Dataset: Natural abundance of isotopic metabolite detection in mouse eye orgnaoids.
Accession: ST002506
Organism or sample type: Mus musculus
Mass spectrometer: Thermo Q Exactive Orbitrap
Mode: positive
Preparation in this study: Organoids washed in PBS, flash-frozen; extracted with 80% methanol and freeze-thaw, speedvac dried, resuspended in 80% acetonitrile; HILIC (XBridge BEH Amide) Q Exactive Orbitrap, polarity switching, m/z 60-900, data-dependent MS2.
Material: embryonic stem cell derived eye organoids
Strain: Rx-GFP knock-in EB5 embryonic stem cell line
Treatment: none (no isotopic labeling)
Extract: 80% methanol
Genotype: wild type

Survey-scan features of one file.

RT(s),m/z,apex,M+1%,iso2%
1182,203.1393,6.9e4,-,-
1182,170.1643,6.6e4,-,-
1184,144.9820,2.1e5,-,-
1184,188.1374,8.1e4,-,-
1184,178.1079,6.7e4,-,-
1184,174.0331,6.4e4,-,-
1185,123.0844,8.2e4,-,-
1185,75.0917,6.7e4,-,-
1187,123.0595,8.6e4,-,-
1187,183.1587,6.6e4,-,-
1189,116.0745,1.1e5,-,-
1194,99.0552,9.4e4,-,-
1195,112.8957,4.5e5,-,-
1195,96.9217,3.5e5,-,-
1195,104.0899,7.9e4,-,-
1195,202.1173,6.9e4,-,-
1195,134.1085,6.9e4,-,-
1198,173.1653,9.5e4,-,-
1198,198.1225,8.5e4,-,-
1198,216.1879,8.1e4,-,-
1198,186.1413,6.3e4,-,-
1200,137.0707,7.7e4,-,-
1200,132.1112,7.6e4,-,-
1200,184.1803,7.2e4,-,-
1200,105.0843,6.5e4,-,-
1202,181.1427,9.0e4,-,-
1202,123.0598,8.2e4,-,-
1202,252.1626,7.4e4,-,-
1202,149.1098,6.7e4,-,-
1202,241.1742,6.1e4,-,-
1203,146.1600,1.7e5,-,-
1203,236.1597,8.4e4,-,-
1203,256.1751,8.3e4,-,-
1203,120.0925,8.1e4,-,-
1205,146.1587,1.9e5,-,-
1205,115.1230,7.2e4,-,-
1205,168.1018,6.5e4,-,-
1210,74.0785,8.8e4,-,-
1210,276.1800,6.9e4,-,-
1212,132.0971,2.6e5,-,-
1212,75.0634,1.7e5,-,-
1212,239.1484,8.3e4,-,-
1212,189.1431,7.1e4,-,-
1213,162.1307,9.0e4,-,-
1215,112.8957,2.4e5,-,-
1217,196.1329,8.7e4,-,-
1218,75.0633,1.4e5,-,-
1218,118.0905,1.2e5,-,-
1218,116.0748,1.1e5,-,-
1218,226.0726,1.0e5,-,-
1220,174.0330,1.6e5,-,-
1220,203.2326,1.5e5,-,-
1220,203.2129,1.4e5,-,-
1220,203.2148,9.8e4,-,-
1220,175.1081,9.3e4,-,-
1220,181.0967,8.6e4,-,-
1220,237.1343,8.1e4,-,-
1222,146.1589,2.9e5,-,-
1222,204.2199,2.3e5,-,-
1222,203.2315,1.4e5,-,-
1222,147.1708,1.3e5,-,-
1222,118.0902,1.3e5,-,-
1222,245.2333,1.3e5,-,-
1222,184.0619,1.2e5,-,-
1222,253.2383,1.2e5,-,-
1222,207.0777,1.1e5,-,-
1222,140.0015,1.1e5,-,-
1222,185.0455,9.7e4,-,-
1222,120.0921,9.2e4,-,-
1222,167.0893,9.0e4,-,-
1222,158.0813,7.7e4,-,-
1222,160.1330,7.4e4,-,-
1223,222.0545,1.6e5,-,-
1223,249.1632,1.3e5,-,-
1223,130.1234,1.2e5,-,-
1223,148.1715,1.1e5,-,-
1223,115.1229,8.9e4,-,-
1225,123.0597,7.8e4,-,-
1228,164.1205,1.0e5,-,-
1228,121.0962,8.8e4,-,-
1228,201.1601,8.6e4,-,-
1230,169.1429,1.3e5,-,-
1230,145.1428,1.3e5,-,-
1230,281.0477,1.1e5,-,-
1230,162.1306,1.0e5,-,-
1230,172.1710,9.6e4,-,-
1230,180.1126,9.0e4,-,-
1233,75.0634,1.8e5,-,-
1233,184.1708,1.0e5,-,-
1233,116.0746,9.1e4,-,-
1233,204.1517,9.0e4,-,-
1235,168.1016,9.4e4,-,-
1237,182.1392,9.0e4,-,-
1238,141.1116,8.9e4,-,-
1240,126.0773,1.5e5,-,-
1240,237.1342,1.0e5,-,-
1240,116.0746,8.9e4,-,-
1241,219.1239,8.9e4,-,-
1243,132.0966,2.5e5,-,-
1245,130.0773,9.5e4,-,-
1245,144.0807,7.6e4,-,-
1246,275.2071,8.4e4,-,-
1248,268.1034,8.7e4,-,-
1251,160.0756,9.3e4,-,-
1251,213.1694,8.2e4,-,-
